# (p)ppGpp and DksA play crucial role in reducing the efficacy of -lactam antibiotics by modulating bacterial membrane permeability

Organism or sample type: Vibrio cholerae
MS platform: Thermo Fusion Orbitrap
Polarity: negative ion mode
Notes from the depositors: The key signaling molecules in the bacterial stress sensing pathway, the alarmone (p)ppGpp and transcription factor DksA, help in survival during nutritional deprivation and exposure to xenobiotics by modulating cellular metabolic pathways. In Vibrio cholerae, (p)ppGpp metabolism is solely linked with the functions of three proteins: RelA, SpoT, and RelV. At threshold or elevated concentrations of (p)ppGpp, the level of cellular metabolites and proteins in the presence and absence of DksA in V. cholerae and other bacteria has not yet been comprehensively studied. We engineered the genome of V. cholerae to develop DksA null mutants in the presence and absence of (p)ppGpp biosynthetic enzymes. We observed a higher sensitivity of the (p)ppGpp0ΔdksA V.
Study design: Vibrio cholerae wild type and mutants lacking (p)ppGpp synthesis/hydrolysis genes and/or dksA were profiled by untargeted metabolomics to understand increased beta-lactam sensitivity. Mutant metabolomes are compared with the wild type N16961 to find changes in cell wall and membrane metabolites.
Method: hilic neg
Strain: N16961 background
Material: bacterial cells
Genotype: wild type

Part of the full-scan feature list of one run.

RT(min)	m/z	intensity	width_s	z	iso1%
7.38	306.9559	7.6e3	12	-	-
7.41	743.9731	4.1e4	9	-	-
7.41	970.9937	3.9e4	7	-	-
7.41	860.9962	3.8e4	9	1	67
7.41	198.9756	3.8e4	12	-	-
7.41	594.9897	3.5e4	9	-	-
7.41	140.5736	3.4e4	11	-	-
7.41	661.9699	3.3e4	9	-	-
7.41	702.9709	3.3e4	9	-	-
7.41	918.9812	3.3e4	7	-	-
7.41	141.4622	3.2e4	16	-	-
7.41	446.9821	3.2e4	9	-	-
7.41	664.9843	3.0e4	7	-	-
7.41	716.9973	3.0e4	9	-	-
7.41	884.9570	2.7e4	9	-	-
7.41	225.1109	2.6e4	12	-	-
7.41	528.9849	2.6e4	9	-	-
7.41	897.5294	2.2e4	9	-	-
7.41	82.0032	2.2e4	9	-	-
7.41	764.9774	2.2e4	9	-	-
7.41	717.9664	1.9e4	11	-	-
7.41	740.9588	1.9e4	12	-	-
7.41	878.9607	1.9e4	9	-	-
7.41	518.9679	1.9e4	12	-	-
7.41	658.9763	1.6e4	9	-	-
7.41	673.0286	1.6e4	9	-	-
7.41	594.9755	1.5e4	7	-	-
7.41	306.4462	1.5e4	9	-	-
7.41	669.4793	1.5e4	9	-	-
7.41	582.9811	1.5e4	14	-	-
7.41	669.9571	1.3e4	11	-	-
7.41	299.0063	1.1e4	21	-	-
7.41	617.2259	1.1e4	12	-	-
7.41	528.9675	8.9e3	12	-	-
7.44	754.9741	4.7e4	11	1	23
7.44	166.9937	3.5e4	14	-	-
7.44	140.9183	3.4e4	12	-	-
7.44	282.9579	3.3e4	14	-	-
7.44	658.9551	2.6e4	9	-	-
7.44	606.9990	2.4e4	12	-	-
